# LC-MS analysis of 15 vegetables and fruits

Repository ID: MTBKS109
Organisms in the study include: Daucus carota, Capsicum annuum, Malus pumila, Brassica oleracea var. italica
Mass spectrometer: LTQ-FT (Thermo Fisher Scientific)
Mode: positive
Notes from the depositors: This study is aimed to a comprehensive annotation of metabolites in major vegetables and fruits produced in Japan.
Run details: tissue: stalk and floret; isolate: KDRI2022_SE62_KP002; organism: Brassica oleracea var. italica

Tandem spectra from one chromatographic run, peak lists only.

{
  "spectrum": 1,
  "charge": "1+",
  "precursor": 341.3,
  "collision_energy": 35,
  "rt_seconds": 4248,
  "peaks": [[325.2, 100], [307.2, 4]]
}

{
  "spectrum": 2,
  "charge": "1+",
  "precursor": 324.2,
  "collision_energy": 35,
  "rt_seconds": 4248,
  "peaks": [[268.1, 100], [212.0, 3]]
}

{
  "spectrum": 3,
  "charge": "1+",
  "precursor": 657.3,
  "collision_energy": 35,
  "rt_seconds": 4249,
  "peaks": [[640.4, 17], [639.2, 40], [630.0, 4], [621.4, 3], [612.7, 4], [565.2, 4], [559.4, 9], [521.1, 3], [512.1, 3], [511.2, 100], [495.3, 77], [493.3, 61], [477.4, 9], [454.4, 8], [437.2, 22], [375.3, 4], [291.2, 32], [275.2, 72], [220.1, 16], [219.1, 11], [204.1, 17], [203.2, 16]]
}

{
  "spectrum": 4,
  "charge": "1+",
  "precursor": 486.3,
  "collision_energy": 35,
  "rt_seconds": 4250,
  "peaks": [[476.9, 20], [470.0, 24], [468.2, 100], [443.4, 39], [442.4, 13], [441.4, 49], [437.5, 18], [429.0, 22], [424.9, 18], [422.4, 21], [421.5, 13], [417.9, 15], [412.7, 20], [409.3, 22], [391.5, 17], [382.2, 17], [381.1, 14], [341.1, 38], [324.1, 24], [314.3, 12], [205.3, 29], [165.1, 13]]
}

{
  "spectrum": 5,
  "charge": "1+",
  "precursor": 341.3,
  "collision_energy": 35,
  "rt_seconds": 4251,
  "peaks": [[325.2, 100], [307.2, 4]]
}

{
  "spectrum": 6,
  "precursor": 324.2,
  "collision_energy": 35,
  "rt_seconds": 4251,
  "peaks": [[268.1, 100], [212.1, 4]]
}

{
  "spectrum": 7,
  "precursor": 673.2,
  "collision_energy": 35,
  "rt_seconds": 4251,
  "peaks": [[655.5, 75], [654.5, 100], [641.5, 14], [640.6, 9], [636.0, 17], [629.3, 9], [626.9, 39], [613.7, 14], [574.6, 16], [563.4, 11], [527.3, 31], [516.3, 13], [511.3, 38], [509.5, 21], [459.3, 16], [451.3, 10], [437.3, 14], [409.6, 10], [407.1, 11], [325.0, 10], [291.1, 48], [273.2, 9]]
}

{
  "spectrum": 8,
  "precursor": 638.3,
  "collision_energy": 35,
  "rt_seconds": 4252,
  "peaks": [[621.3, 4], [620.2, 100], [602.2, 37], [594.2, 4], [584.1, 7], [554.1, 37], [469.6, 4], [335.3, 23], [329.1, 4], [306.4, 4], [304.1, 19], [286.0, 15], [267.9, 6], [250.1, 3], [220.0, 17]]
}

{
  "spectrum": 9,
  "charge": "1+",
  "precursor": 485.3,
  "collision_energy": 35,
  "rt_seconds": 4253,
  "peaks": [[469.2, 14], [468.4, 51], [467.7, 17], [463.1, 13], [451.3, 20], [444.5, 14], [443.4, 100], [441.8, 19], [440.2, 17], [428.2, 49], [426.5, 28], [422.3, 22], [382.2, 23], [363.3, 18], [360.7, 14], [346.9, 21], [341.4, 12], [339.1, 14], [314.1, 15], [310.0, 29], [303.3, 11], [238.2, 11]]
}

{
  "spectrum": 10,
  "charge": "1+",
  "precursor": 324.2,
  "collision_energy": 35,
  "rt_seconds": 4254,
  "peaks": [[268.1, 100], [212.0, 3]]
}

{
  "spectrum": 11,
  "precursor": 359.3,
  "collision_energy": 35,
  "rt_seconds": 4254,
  "peaks": [[342.0, 4], [341.2, 100], [331.3, 4], [326.8, 3], [323.2, 10], [317.7, 5], [265.3, 8], [251.2, 15], [247.6, 10]]
}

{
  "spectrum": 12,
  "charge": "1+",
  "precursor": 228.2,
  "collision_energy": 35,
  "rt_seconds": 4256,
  "peaks": [[211.1, 67], [210.2, 47], [193.0, 100], [175.1, 59], [151.0, 4], [109.0, 4], [96.9, 4], [95.0, 4]]
}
